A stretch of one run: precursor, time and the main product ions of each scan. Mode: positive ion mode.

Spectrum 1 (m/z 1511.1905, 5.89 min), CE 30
              MZ    abundance [%]
---------------------------------
         86.0965                8
        124.9999                3
        184.0733              100
        304.2180                4
        759.6394                8

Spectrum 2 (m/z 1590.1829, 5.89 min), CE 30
              MZ    abundance [%]
---------------------------------
         77.3133                1
         82.3170                1
         86.0963                7
        125.0001                2
        184.0734              100
        304.2073                9
        707.3147                1
        713.5643                2
        812.6186                3
        838.6314               17

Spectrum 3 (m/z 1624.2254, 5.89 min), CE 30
              MZ    abundance [%]
---------------------------------
         86.0965               10
        104.1071                1
        124.9997                5
        184.0734              100
        185.0769                6
        304.2196                2
        812.6145               13
        813.6196               11

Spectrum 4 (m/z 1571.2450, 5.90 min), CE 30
              MZ    abundance [%]
---------------------------------
         86.0965               11
        104.1066                2
        124.9999                5
        184.0733              100
        304.1953                3
        759.6357                4
        812.6171                7
        995.6844                2

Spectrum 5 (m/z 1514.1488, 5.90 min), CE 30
              MZ    abundance [%]
---------------------------------
         86.0964                7
        125.0003                4
        184.0733              100
        185.0767                3
        304.2037                2
        762.6013                6
        812.6163               15

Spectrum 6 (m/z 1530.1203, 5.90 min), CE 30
              MZ    abundance [%]
---------------------------------
         79.0542               17
         81.0700               24
         91.0541               24
         93.0698               17
         95.0855               20
        184.0734               61
        361.2735              100
        387.2893               99
        392.2928               81
        637.5534               19

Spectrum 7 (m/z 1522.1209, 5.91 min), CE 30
              MZ    abundance [%]
---------------------------------
         79.0543               10
         81.0698               17
         93.0698               17
         95.0856               19
        184.0732               36
        361.2734               41
        362.2794               13
        392.2921               26
        629.5493              100
        630.5531               98

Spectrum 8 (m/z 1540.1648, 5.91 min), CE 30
              MZ    abundance [%]
---------------------------------
         86.0962                7
        124.9995                4
        184.0734              100
        304.2088                6
        629.5502                8
        712.7253                1
        762.6032                2
        812.6185               14
        838.6293                6
       1054.2922                1

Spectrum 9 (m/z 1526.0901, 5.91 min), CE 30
              MZ    abundance [%]
---------------------------------
        120.9663               32
        164.0080               38
        184.0726               42
        304.2023               28
        633.5231                9
        712.7868                8
        731.4974               30
        732.4990               24
        774.5408              100
        775.5441               83

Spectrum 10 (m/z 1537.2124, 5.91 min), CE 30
              MZ    abundance [%]
---------------------------------
         86.0963                4
        125.0001                3
        146.9816               11
        184.0734              100
        304.2175               10
        554.2026                2
        759.6306                4
        784.5796                7
        785.6374                4
       1462.0813                2

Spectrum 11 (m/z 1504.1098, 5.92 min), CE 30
              MZ    abundance [%]
---------------------------------
         79.0542               10
         81.0699               14
         91.0543               12
         93.0700               12
         95.0855               12
        119.0855               12
        294.3154               13
        361.2734              100
        392.2920               51
        611.5392               17

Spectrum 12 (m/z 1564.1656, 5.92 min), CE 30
              MZ    abundance [%]
---------------------------------
         86.0964               10
        124.9998                5
        184.0734              100
        304.2131                2
        812.6160               18

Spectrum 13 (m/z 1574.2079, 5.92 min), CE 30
              MZ    abundance [%]
---------------------------------
         86.0964               10
        124.9999                6
        184.0733              100
        304.2050                2
        762.6008               10
        812.6152               11
       1574.2101                7

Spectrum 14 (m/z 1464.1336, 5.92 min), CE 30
              MZ    abundance [%]
---------------------------------
         86.0963                8
        125.0000                2
        184.0734              100
        251.9602                1
        304.1852                2
        304.2218                5
        688.8179                1
        711.0469                2
        762.6017               27
       1213.9784                1

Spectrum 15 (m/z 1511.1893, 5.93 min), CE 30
              MZ    abundance [%]
---------------------------------
         86.0965                7
        124.9995                3
        184.0734              100
        304.2039                3
        759.6364                8

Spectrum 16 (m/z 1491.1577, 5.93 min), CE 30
              MZ    abundance [%]
---------------------------------
         86.0963                5
        125.0000                3
        184.0734              100
        185.0771                5
        304.2030                4
        563.8022                1
        762.5973               16
        763.6012               13

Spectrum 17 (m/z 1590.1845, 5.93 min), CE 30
              MZ    abundance [%]
---------------------------------
         86.0967                9
        124.9998                4
        184.0734              100
        185.0754                3
        304.2082                8
        713.6719                2
        812.6198                8
        813.6157                6
        838.6426                7
        839.6331                9

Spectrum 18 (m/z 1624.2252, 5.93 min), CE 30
              MZ    abundance [%]
---------------------------------
         86.0964               12
        125.0000                6
        184.0733              100
        304.1882                1
        304.2222                4
        711.1340                1
        812.6135               20
       1023.1986                1
       1594.9912                1
       1624.2297                2

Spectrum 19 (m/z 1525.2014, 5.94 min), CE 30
              MZ    abundance [%]
---------------------------------
         86.0964               10
        104.1068                2
        124.9998                5
        184.0733              100
        185.0768                7
        198.0889                1
        762.5989               10
        763.6035               10
       1525.1948                8

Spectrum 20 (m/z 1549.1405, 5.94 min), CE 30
              MZ    abundance [%]
---------------------------------
         86.0966               11
        184.0733              100
        185.0770               12
        304.1999               13
        361.2765               10
        629.5480               10
        630.5557                6
        655.5669               33
        656.5681               31
        796.5201               11

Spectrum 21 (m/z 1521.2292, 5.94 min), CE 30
              MZ    abundance [%]
---------------------------------
         86.0965                8
        104.1071                1
        124.9999                5
        184.0733              100
        304.2229                3
        711.0472                1
        759.6345                8
        762.6001                9
        945.6549                1
       1521.2256                5

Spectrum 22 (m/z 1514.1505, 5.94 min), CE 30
              MZ    abundance [%]
---------------------------------
         86.0964                8
        124.9997                4
        184.0733              100
        304.2144                2
        762.5999               19

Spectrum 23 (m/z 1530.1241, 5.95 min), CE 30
              MZ    abundance [%]
---------------------------------
         81.0698               20
         91.0547               20
         95.0855               21
        184.0732               31
        294.3162               19
        307.3000               15
        361.2737               76
        387.2893              100
        392.2927               76
        637.5582               17

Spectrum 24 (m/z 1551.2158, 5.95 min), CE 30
              MZ    abundance [%]
---------------------------------
         86.0964               11
        104.1069                2
        124.9997                6
        184.0733              100
        185.0767                7
        762.5996                5
        763.6014                5
        788.6160                5
        789.6185                5
       1551.2089                9

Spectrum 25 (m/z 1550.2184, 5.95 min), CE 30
              MZ    abundance [%]
---------------------------------
         71.0729                1
         86.0964               10
        104.1069                1
        124.9999                5
        184.0733              100
        198.0889                1
        656.5701                1
        762.6006               11
        788.6159               11
       1550.2072                7

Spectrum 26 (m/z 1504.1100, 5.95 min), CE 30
              MZ    abundance [%]
---------------------------------
         81.0699               13
         91.0542               12
         93.0699               11
         95.0856               11
        119.0857               12
        294.3163               12
        361.2734              100
        392.2925               54
        611.5398               18
        752.5574                9

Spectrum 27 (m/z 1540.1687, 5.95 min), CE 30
              MZ    abundance [%]
---------------------------------
         86.0965                8
        125.0000                4
        184.0734              100
        185.0768                7
        304.1906                2
        304.2337                1
        762.6030                4
        763.6079                4
        788.6156                5
        789.6195                5

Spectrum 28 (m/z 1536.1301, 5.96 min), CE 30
              MZ    abundance [%]
---------------------------------
         86.0964               30
        146.9817               66
        184.0731               46
        304.2001               17
        579.5363               22
        601.5213               23
        713.4539                6
        725.5109               32
        784.4275                4
        784.5845              100

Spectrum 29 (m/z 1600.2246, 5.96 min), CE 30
              MZ    abundance [%]
---------------------------------
         86.0965                9
        125.0002                6
        184.0734              100
        185.0764                5
        304.2197                5
        762.6046                4
        788.6090                4
        812.6111                4
        813.6116                2
        838.6294                1

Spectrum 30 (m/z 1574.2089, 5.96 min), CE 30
              MZ    abundance [%]
---------------------------------
         86.0966               10
        124.9997                5
        146.9818                3
        184.0734              100
        185.0766                2
        304.2214                2
        655.5676                4
        762.6008                9
        812.6117                8
       1574.2129                6

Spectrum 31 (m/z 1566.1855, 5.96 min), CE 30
              MZ    abundance [%]
---------------------------------
         86.0966               10
        125.0000                4
        146.9817                1
        184.0733              100
        304.2087                6
        629.5524                1
        655.5588                2
        712.9895                2
        788.6152               16
       1083.8694                1

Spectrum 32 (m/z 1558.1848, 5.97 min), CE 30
              MZ    abundance [%]
---------------------------------
         86.0965               13
        124.9995                4
        146.9818                4
        184.0734              100
        185.0765                6
        304.1924                3
        304.2309                2
        762.6058                7
        763.6080                7
        784.5773                2

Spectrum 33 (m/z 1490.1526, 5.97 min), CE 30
              MZ    abundance [%]
---------------------------------
         86.0963                7
        125.0002                4
        184.0734              100
        304.2281                2
        762.6006               21
        788.6137                2

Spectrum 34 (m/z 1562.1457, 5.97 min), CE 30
              MZ    abundance [%]
---------------------------------
         86.0963               37
        146.9817               97
        184.0734               75
        304.1957               16
        627.5353               41
        713.2341                9
        725.5076                9
        751.5195               20
        784.5820               58
        810.5973              100

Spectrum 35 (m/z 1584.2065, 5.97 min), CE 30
              MZ    abundance [%]
---------------------------------
         71.0730                1
         86.0964               13
        125.0001                6
        146.9812                6
        184.0733              100
        304.2073                4
        627.5315                1
        788.6175               15
        796.6168                4
        810.5917                4

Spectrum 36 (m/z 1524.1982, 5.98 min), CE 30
              MZ    abundance [%]
---------------------------------
         71.0731                1
         86.0964               10
        104.1071                1
        124.9998                5
        184.0733              100
        198.0891                2
        655.5656                4
        762.5999               24
        776.6106                1
       1524.1970                9

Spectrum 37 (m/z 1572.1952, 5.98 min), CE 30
              MZ    abundance [%]
---------------------------------
         86.0965               52
        146.9817              100
        184.0732               53
        579.5341               11
        601.5153               25
        627.5317               29
        725.5054               25
        751.5245               15
        784.5808               60
        810.5956               67

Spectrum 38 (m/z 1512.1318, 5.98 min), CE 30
              MZ    abundance [%]
---------------------------------
         86.0964               10
        146.9818               72
        184.0733               29
        304.1966               20
        579.5350               10
        601.5139               23
        627.5340                9
        725.5056               21
        784.5824              100
        810.5935               30

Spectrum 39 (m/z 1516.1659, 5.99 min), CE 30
              MZ    abundance [%]
---------------------------------
         86.0965                8
        125.0000                3
        184.0733              100
        304.2055                3
        762.6037                1
        788.6165               20

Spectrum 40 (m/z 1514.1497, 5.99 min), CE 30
              MZ    abundance [%]
---------------------------------
         86.0965               15
         99.1577                4
        146.9821               18
        184.0732              100
        209.9342                4
        304.2116               18
        751.5189                5
        757.5863                4
        762.5940               21
        785.5873                6

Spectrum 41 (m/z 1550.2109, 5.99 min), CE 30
              MZ    abundance [%]
---------------------------------
         71.0731                1
         86.0964               11
        104.1071                1
        124.9999                5
        184.0733              100
        198.0888                2
        762.6003                9
        788.6166                9
       1550.2072                7

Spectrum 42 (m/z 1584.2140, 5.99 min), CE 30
              MZ    abundance [%]
---------------------------------
         86.0964               12
        125.0000                6
        146.9817                3
        184.0733              100
        185.0765                6
        788.6165                5
        789.6158                4
        796.6228                2
        797.6219                2
        810.6003                2

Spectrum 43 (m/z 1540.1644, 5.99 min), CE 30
              MZ    abundance [%]
---------------------------------
         86.0964                9
        124.9996                2
        146.9815                8
        184.0735              100
        304.2173                5
        628.5360                3
        788.6168               26
        810.5906                5
        811.5920                7
        812.6070                4

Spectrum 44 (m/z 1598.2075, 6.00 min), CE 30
              MZ    abundance [%]
---------------------------------
         71.0731                5
         86.0965               28
        146.9817               67
        184.0735                7
        198.0891                5
        605.5494               19
        627.5320               39
        751.5249               33
        810.5978              100
       1598.2109               15

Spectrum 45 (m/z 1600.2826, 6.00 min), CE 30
              MZ    abundance [%]
---------------------------------
         86.0964               17
        124.9999                5
        146.9816               15
        184.0733              100
        185.0769                5
        628.5344                5
        788.6182                6
        810.5978               10
        811.5966               15
        812.6044               11

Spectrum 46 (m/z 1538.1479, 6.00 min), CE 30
              MZ    abundance [%]
---------------------------------
         86.0965               21
        146.9817               48
        184.0733               15
        304.2041               17
        385.5024                4
        605.5467               13
        627.5327               30
        751.5229               21
        810.5981              100
       1264.6273                4

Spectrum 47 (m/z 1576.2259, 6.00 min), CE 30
              MZ    abundance [%]
---------------------------------
         71.0730                1
         86.0964               11
         98.9842                1
        104.1070                1
        124.9998                6
        184.0732              100
        198.0889                2
        788.6158               15
       1576.2235                5

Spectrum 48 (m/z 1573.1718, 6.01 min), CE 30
              MZ    abundance [%]
---------------------------------
         86.0964               11
        125.0002                5
        146.9816               11
        184.0734              100
        304.2065                4
        784.5853                7
        785.6000                6
        788.6178                7
        810.6059                5
        811.5941                7

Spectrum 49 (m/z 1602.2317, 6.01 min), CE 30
              MZ    abundance [%]
---------------------------------
         86.0964               12
        124.9998                5
        146.9814                4
        184.0734              100
        185.0768                3
        198.0889                2
        304.2079                2
        788.6147                8
        814.6303                7
       1602.2399                8

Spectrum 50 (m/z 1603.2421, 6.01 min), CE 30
              MZ    abundance [%]
---------------------------------
         86.0964               14
        124.9999                6
        146.9818                3
        184.0733              100
        185.0770                6
        788.6168                5
        789.6170                4
        814.6352                4
        815.6321                4
       1603.2440                6

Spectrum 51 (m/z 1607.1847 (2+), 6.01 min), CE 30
              MZ    abundance [%]
---------------------------------
         86.0965               26
        146.9817               38
        184.0734              100
        304.2107               16
        627.5319               15
        628.5291               11
        788.6155               17
        789.6166               14
        810.5967               43
        811.5966               41

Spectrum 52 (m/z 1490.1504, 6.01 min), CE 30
              MZ    abundance [%]
---------------------------------
         86.0962                9
        183.0798                2
        184.0733              100
        186.0553                2
        304.1883                4
        304.2284                6
        509.6172                2
        762.5989                3
        788.6064               14
       1196.4181                2

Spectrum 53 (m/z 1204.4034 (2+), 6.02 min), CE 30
              MZ    abundance [%]
---------------------------------
         86.0964               31
        146.9817               79
        605.5507               16
        627.5326               38
        628.5349               16
        751.5242               33
        752.5278               14
        810.5983              100
        811.6020               42
       1599.2102               10

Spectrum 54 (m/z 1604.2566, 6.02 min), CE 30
              MZ    abundance [%]
---------------------------------
         86.0964               15
        104.1070                3
        124.9999                7
        184.0733              100
        185.0770               10
        198.0894                3
        788.6122                3
        789.6154                5
        815.6328                6
        816.6379                3

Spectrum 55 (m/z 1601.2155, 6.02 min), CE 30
              MZ    abundance [%]
---------------------------------
         86.0964               19
        124.9997                8
        146.9818               16
        184.0733              100
        185.0768               10
        810.5968                6
        811.5970               11
        812.6038               11
        813.6067                5
       1601.2325                8

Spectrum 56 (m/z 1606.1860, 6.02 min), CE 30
              MZ    abundance [%]
---------------------------------
         86.0965               24
        125.0001                7
        146.9818               22
        184.0732              100
        185.0770               13
        304.2232                9
        627.5265                9
        751.5191                8
        788.6180               15
        810.5985               34

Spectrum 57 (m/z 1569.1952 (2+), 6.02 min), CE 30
              MZ    abundance [%]
---------------------------------
         86.0960               11
        146.9818               15
        184.0733              100
        185.0767                6
        304.1911               13
        304.2331                7
        627.5295                6
        788.6134               14
        789.6154               19
        810.5947               14

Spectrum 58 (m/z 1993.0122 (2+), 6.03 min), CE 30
              MZ    abundance [%]
---------------------------------
         86.0963               30
        146.9817               72
        184.0726               29
        605.5555               22
        627.5330               46
        751.5250               36
        810.5981              100
        811.6011               39
       1598.2081               35
       1599.2040               33

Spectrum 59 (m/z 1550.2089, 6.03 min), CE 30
              MZ    abundance [%]
---------------------------------
         86.0964               10
        104.1073                1
        124.9996                6
        184.0733              100
        304.1955                2
        762.5991                9
        788.6138                8
       1550.2078                8

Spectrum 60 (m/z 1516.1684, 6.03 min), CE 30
              MZ    abundance [%]
---------------------------------
         86.0964                7
        124.9998                4
        184.0733              100
        185.0760                7
        304.2214                4
        712.9985                1
        788.6178               14
        789.6200               14

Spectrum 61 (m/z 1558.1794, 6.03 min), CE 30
              MZ    abundance [%]
---------------------------------
         86.0963               10
        124.9995                5
        184.0733              100
        304.1871                1
        304.2264                1
        788.6160               17

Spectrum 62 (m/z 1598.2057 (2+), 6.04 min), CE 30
              MZ    abundance [%]
---------------------------------
         86.0964               25
        146.9817               63
        184.0733                4
        198.0889                6
        605.5502               20
        627.5319               54
        751.5243               39
        802.6245                5
        810.5977              100
       1598.2065               43

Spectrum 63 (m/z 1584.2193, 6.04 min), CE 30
              MZ    abundance [%]
---------------------------------
         86.0965                9
        125.0000                5
        146.9814                2
        184.0733              100
        304.2102                2
        788.6169               14
        796.6211                6
        814.6339                1
       1584.2197                3

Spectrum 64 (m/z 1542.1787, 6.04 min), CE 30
              MZ    abundance [%]
---------------------------------
         86.0968                8
        124.9996                4
        184.0733              100
        185.0773                3
        304.1870                2
        304.2274                5
        712.8248                2
        788.6154               15
        789.6191                4
        790.6154                2

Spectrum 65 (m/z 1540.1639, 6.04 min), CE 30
              MZ    abundance [%]
---------------------------------
         86.0962               12
        125.0000                3
        146.9820                7
        184.0733              100
        304.2173                6
        341.3052                8
        629.5508               37
        788.6147               24
        810.5948                3
        811.5984                8

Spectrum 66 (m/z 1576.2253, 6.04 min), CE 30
              MZ    abundance [%]
---------------------------------
         71.0729                1
         86.0964               10
        104.1069                1
        124.9998                5
        184.0733              100
        198.0898                1
        788.6163               21
        802.6270                1
       1576.2260                7

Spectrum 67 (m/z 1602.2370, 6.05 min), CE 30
              MZ    abundance [%]
---------------------------------
         86.0964               12
        104.1069                1
        124.9998                6
        146.9818                2
        184.0732              100
        198.0892                2
        788.6160                8
        810.5994                1
        814.6323                9
       1602.2351                6

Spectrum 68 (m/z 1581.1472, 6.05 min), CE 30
              MZ    abundance [%]
---------------------------------
         86.0964               41
        146.9817               68
        184.0734              100
        185.0769               22
        627.5318               26
        628.5364               15
        751.5258               20
        752.5245               19
        810.5992               82
        811.6026               77

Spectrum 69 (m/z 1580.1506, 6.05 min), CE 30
              MZ    abundance [%]
---------------------------------
         86.0964               17
        146.9817               19
        184.0733              100
        185.0768               19
        186.0777               10
        627.5321               11
        751.5216               10
        789.6209                6
        790.6222                9
        810.5980               35

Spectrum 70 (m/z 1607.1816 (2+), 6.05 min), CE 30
              MZ    abundance [%]
---------------------------------
         86.0964               24
        146.9817               46
        184.0734              100
        304.1979               14
        627.5319               11
        628.5365               11
        810.5961               44
        811.5998               50
        836.6185               20
        837.6234               20

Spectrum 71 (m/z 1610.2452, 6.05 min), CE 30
              MZ    abundance [%]
---------------------------------
         86.0964               11
        124.9998                5
        184.0734              100
        304.1911                1
        304.2314                1
        788.6187                7
        814.6296                1
        822.6378                9

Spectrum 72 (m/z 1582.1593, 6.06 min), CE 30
              MZ    abundance [%]
---------------------------------
         86.0964               44
        146.9817               99
        184.0734               96
        304.2059               21
        627.5307               25
        628.5377               30
        752.5234               21
        810.5966               54
        811.6032              100
        812.6057               53

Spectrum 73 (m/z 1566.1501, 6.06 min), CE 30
              MZ    abundance [%]
---------------------------------
         81.0698               14
         85.1011                6
         91.0545                6
         95.0854                7
        109.1013                5
        184.0731               43
        304.1969                7
        341.3033               23
        629.5491               68
        655.5645              100

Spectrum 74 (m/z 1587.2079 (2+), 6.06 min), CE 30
              MZ    abundance [%]
---------------------------------
         86.0966                9
        184.0732              100
        185.0764               11
        186.0784                3
        304.2072                6
        504.3447                5
        788.6177                3
        789.6148                7
        790.6248                3
        798.6268                2

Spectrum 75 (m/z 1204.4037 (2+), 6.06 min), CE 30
              MZ    abundance [%]
---------------------------------
         86.0962               26
        146.9820               67
        184.0742               14
        304.2057               24
        605.5436               17
        627.5312               36
        628.5320               20
        751.5246               30
        810.5969              100
        811.6035               46

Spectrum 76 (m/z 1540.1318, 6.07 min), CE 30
              MZ    abundance [%]
---------------------------------
         71.0856                5
         81.0699                6
         85.1012                4
         93.0699                5
         95.0856                7
        109.1015                4
        184.0732                7
        341.3049               28
        629.5500              100
        770.5681                4

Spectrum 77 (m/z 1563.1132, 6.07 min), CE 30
              MZ    abundance [%]
---------------------------------
        120.9662               56
        164.0080               57
        184.0734               37
        629.5479               11
        651.5341               59
        652.5348               47
        749.5004               18
        750.5123               12
        792.5510              100
        793.5538              100

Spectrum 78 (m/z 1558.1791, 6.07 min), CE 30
              MZ    abundance [%]
---------------------------------
         86.0964                7
        124.9998                4
        184.0733              100
        788.6160               23

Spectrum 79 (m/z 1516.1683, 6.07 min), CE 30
              MZ    abundance [%]
---------------------------------
         86.0966                6
        184.0734              100
        197.5872                3
        254.3232                3
        304.2042               19
        637.6422                4
        713.0270                5
        788.6105               22

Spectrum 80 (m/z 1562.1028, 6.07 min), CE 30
              MZ    abundance [%]
---------------------------------
        120.9662               32
        164.0081               34
        184.0733               47
        185.0766                9
        304.2148                8
        341.3052                9
        629.5487                9
        651.5320               50
        749.5079               18
        792.5515              100

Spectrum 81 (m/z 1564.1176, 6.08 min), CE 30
              MZ    abundance [%]
---------------------------------
        120.9661               64
        164.0085               75
        184.0738               25
        304.2122               25
        651.5317               45
        652.5383               65
        653.5411               22
        792.5508               60
        793.5544              100
        794.5557               66

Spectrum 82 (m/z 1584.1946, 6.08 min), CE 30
              MZ    abundance [%]
---------------------------------
         86.0964                9
        124.9998                4
        167.9794                2
        184.0734              100
        304.1882                1
        465.2382                2
        530.2612                2
        788.6151                7
        814.5255                9
        814.6439                7

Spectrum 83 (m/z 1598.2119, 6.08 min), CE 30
              MZ    abundance [%]
---------------------------------
         86.0962               30
        146.9818               56
        150.7857                9
        184.0741               86
        304.2160               50
        605.5570               13
        627.5287               45
        713.2505               10
        751.5261               11
        810.5977              100

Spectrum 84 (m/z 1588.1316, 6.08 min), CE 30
              MZ    abundance [%]
---------------------------------
        120.9661               16
        164.0085               21
        184.0732              100
        185.0769               13
        304.2015               15
        341.3052               18
        629.5486               56
        651.5278               14
        792.5444               18
        818.5648               31

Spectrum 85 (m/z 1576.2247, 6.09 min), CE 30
              MZ    abundance [%]
---------------------------------
         71.0729                1
         86.0965               13
         98.9841                1
        104.1068                1
        124.9999                6
        184.0733              100
        198.0887                2
        304.2221                2
        788.6160               19
       1576.2214                7

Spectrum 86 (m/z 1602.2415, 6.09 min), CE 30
              MZ    abundance [%]
---------------------------------
         86.0965               10
        125.0000                6
        146.9821                3
        184.0734              100
        185.0771                5
        304.1943                2
        788.6138                5
        789.6250                4
        814.6332                4
        815.6450                4

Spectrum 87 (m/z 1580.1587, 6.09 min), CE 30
              MZ    abundance [%]
---------------------------------
         86.0964               39
        146.9818              100
        184.0734               46
        304.2209               17
        627.5356               30
        628.5334               21
        751.5220               21
        752.5271               20
        810.5984               87
        811.6023               89

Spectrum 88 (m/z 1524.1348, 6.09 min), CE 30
              MZ    abundance [%]
---------------------------------
         81.0698               10
         95.0856               12
        109.1012                9
        174.9688                8
        304.2209               27
        341.3055               31
        365.3055               11
        391.3199               40
        629.5510              100
        630.5438                7

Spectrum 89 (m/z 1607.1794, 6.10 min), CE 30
              MZ    abundance [%]
---------------------------------
         86.0963               44
        146.9820              100
        184.0730               47
        653.5436               31
        654.5475               25
        777.5352               30
        814.5252               45
        815.5309               52
        836.6169               84
        837.6201               67

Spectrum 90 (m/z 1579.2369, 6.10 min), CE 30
              MZ    abundance [%]
---------------------------------
         86.0967                8
        184.0734              100
        185.0773                7
        233.6205                4
        304.2108               23
        477.2235                5
        650.7505                4
        747.5096                4
        790.6185                8
       1162.9663                5

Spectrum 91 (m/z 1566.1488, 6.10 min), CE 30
              MZ    abundance [%]
---------------------------------
         81.0698               18
         95.0858               21
        109.1010               11
        184.0727               22
        304.2271               11
        341.3053               24
        629.5491               65
        630.5511               54
        655.5661              100
        656.5688               93

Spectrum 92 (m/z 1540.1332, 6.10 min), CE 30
              MZ    abundance [%]
---------------------------------
         71.0857                9
         81.0699               11
         85.1012                7
         93.0698                9
         95.0855               11
        109.1010                8
        341.3049               41
        342.3084               11
        629.5500              100
        630.5531               84

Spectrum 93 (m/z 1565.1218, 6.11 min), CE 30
              MZ    abundance [%]
---------------------------------
        120.9659               71
        164.0079               62
        184.0734               25
        219.9638               13
        304.1965               48
        652.5255               18
        653.5375               24
        792.5414               46
        793.5485               57
        794.5593              100

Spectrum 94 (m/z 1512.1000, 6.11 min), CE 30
              MZ    abundance [%]
---------------------------------
        120.9658               78
        164.0086              100
        304.2219               38
        341.3040               16
        651.5297               55
        652.5319               40
        742.5322               52
        743.5410               38
        792.5513               81
        793.5504               93

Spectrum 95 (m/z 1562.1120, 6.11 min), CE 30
              MZ    abundance [%]
---------------------------------
         88.0575                3
        120.9662               36
        164.0083               33
        184.0733                9
        304.2103                8
        341.3037               10
        629.5561               12
        651.5330               64
        749.5075               22
        792.5510              100

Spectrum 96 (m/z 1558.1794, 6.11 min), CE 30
              MZ    abundance [%]
---------------------------------
         71.6890                1
         86.0963                8
        124.9999                2
        184.0734              100
        304.2192                6
        514.0983                1
        713.0485                2
        713.1712                1
        788.6180               17
       1555.7280                1

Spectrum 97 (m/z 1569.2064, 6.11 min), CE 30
              MZ    abundance [%]
---------------------------------
         86.0965                7
        184.0735              100
        185.0761                4
        304.2004               18
        391.3873                4
        712.5983                5
        798.6271                7
        799.6433               12
        814.5264                6
        815.5200                4

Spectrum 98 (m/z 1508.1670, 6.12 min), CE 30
              MZ    abundance [%]
---------------------------------
        158.9836                5
        184.0733              100
        217.3315                6
        240.8071                5
        304.2242               19
        335.4147                5
        403.3500                5
        531.8735                5
        788.6166               31
       1306.8719                5

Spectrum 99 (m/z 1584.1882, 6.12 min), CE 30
              MZ    abundance [%]
---------------------------------
         86.0966                8
        125.0002                3
        167.9799                7
        184.0734              100
        185.0774                4
        304.2012                9
        465.2349                9
        713.2553                3
        814.5178               33
        815.5131               32

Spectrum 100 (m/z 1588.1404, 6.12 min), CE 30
              MZ    abundance [%]
---------------------------------
        120.9659               38
        164.0080               33
        184.0732              100
        304.1948               56
        629.5497               81
        630.5493               64
        792.5508               32
        818.5649               27
        819.5652               34
       1485.4766               20

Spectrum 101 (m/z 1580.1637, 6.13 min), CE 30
              MZ    abundance [%]
---------------------------------
         86.0965               18
        146.9819               85
        277.2862               15
        304.2038               73
        369.2270               15
        627.5276               19
        713.4247               16
        751.5187               29
        763.0936               14
        810.5982              100

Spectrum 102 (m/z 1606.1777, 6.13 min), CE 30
              MZ    abundance [%]
---------------------------------
         86.0965               38
        146.9814              100
        167.9796               37
        184.0728               38
        304.1953               96
        711.0829               34
        814.5256               39
        815.5366               83
        836.6110               90
        837.6138               92

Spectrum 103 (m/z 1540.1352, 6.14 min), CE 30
              MZ    abundance [%]
---------------------------------
         86.0968                8
        101.0052                8
        152.2632                8
        304.1998               29
        341.3048               41
        544.3594                8
        549.7979                8
        580.5331                8
        629.5514              100
        820.6216               10

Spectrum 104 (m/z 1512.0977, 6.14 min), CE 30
              MZ    abundance [%]
---------------------------------
         78.4315               11
        120.9662               64
        164.0084               68
        304.1989               55
        579.5300               19
        651.5315               55
        734.0619               12
        742.5353               65
        792.5546              100
        990.4688               14

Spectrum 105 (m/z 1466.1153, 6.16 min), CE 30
              MZ    abundance [%]
---------------------------------
         81.0694               10
        113.0872                6
        142.8667                8
        216.0291                6
        304.2135               33
        579.5317               83
        605.5505              100
        689.5157                8
        808.1771                7

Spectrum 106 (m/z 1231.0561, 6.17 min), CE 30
              MZ    abundance [%]
---------------------------------
        183.0043                5
        304.1959               22
        317.1458                7
        345.0390                6
        540.9512                5
        588.5323              100
        665.5124              100
        710.9191                7
       1059.1072                6

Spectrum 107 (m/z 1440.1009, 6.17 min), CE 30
              MZ    abundance [%]
---------------------------------
         82.0692                6
        101.8856                6
        174.1295                7
        193.1277                6
        304.1984               27
        379.4052                7
        579.5338              100
        712.1807                9
        751.3006                7
        758.0975                7

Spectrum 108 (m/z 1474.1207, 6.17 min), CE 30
              MZ    abundance [%]
---------------------------------
         81.0700               11
        240.7799                9
        304.1912               19
        304.2299               20
        364.2625               11
        391.3206               28
        392.2906               12
        579.5355              100
        605.5547               16
        712.3325               11

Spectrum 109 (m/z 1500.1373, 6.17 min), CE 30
              MZ    abundance [%]
---------------------------------
         71.0857                5
         81.0700               12
         83.0857                5
         95.0856               13
        121.1013                4
        304.2278                9
        363.2889               13
        364.2610               15
        391.3203               32
        605.5499              100

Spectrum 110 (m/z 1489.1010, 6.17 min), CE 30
              MZ    abundance [%]
---------------------------------
        120.9662               84
        164.0074              100
        304.2197               62
        344.8064               14
        377.7000               16
        710.9992               25
        742.5302               74
        743.5379               54
        768.5430               69
        769.5516               30

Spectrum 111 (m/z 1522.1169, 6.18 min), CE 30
              MZ    abundance [%]
---------------------------------
        120.9662               56
        164.0086               76
        304.2067               34
        605.5460               24
        627.5341               14
        712.5025               10
        725.5101               11
        733.5097               27
        768.5507              100
        776.5599               71

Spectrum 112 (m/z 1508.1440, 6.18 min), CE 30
              MZ    abundance [%]
---------------------------------
         81.0697                8
         95.0854                9
        107.0851                7
        184.0733               31
        266.2849                8
        304.2092               21
        363.2901               30
        364.2598               42
        391.3204              100
        613.5507               21

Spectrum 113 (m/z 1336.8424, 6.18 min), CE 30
              MZ    abundance [%]
---------------------------------
        107.0800                2
        304.2220                6
        313.1922                2
        714.0417                3
        969.7062               10
        970.7040               14
        971.7097               28
       1133.7729                3
       1234.0249                2
       1336.8433              100

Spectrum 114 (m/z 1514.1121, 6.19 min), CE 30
              MZ    abundance [%]
---------------------------------
        120.9662               31
        164.0083               42
        184.0729                5
        304.1944                5
        304.2352                3
        441.2367                3
        605.5491               19
        627.5319               28
        725.5093               16
        768.5500              100

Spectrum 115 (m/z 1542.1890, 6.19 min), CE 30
              MZ    abundance [%]
---------------------------------
         86.0963                5
        184.0733              100
        185.0772                4
        304.2242               13
        712.7303                6
        788.6110               13
        789.6133                7
        796.6115                4
        797.6163                5
       1348.8511                4

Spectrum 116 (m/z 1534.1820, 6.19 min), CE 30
              MZ    abundance [%]
---------------------------------
         84.2602                3
         86.0964                3
        184.0733              100
        185.0774                4
        304.2143               12
        391.3214                3
        711.0677                3
        788.6138               11
        789.6156                5
        790.5089                3

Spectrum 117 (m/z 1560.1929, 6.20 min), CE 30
              MZ    abundance [%]
---------------------------------
         80.5582                4
         86.0965               12
        170.3463                4
        182.1161                4
        184.0736              100
        304.2261               15
        320.4349                4
        404.9261                4
        790.5349                4
        814.6243               21

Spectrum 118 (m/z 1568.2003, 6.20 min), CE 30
              MZ    abundance [%]
---------------------------------
         86.0965                7
        184.0733              100
        221.9974                4
        304.2147               24
        404.3770                4
        444.2939                4
        712.7291                7
        784.5419                4
        814.6252                7
       1467.4862                4

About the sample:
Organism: Homo sapiens
MS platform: Thermo Q Exactive HF hybrid Orbitrap
Material: iPSC-derived cardiomyocytes
Mass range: highmz
Treatment: fatty acid supplementation
Time: 6 days
Method: reversed phase C18, positive mode
Genotype: HADHA mutant
Study: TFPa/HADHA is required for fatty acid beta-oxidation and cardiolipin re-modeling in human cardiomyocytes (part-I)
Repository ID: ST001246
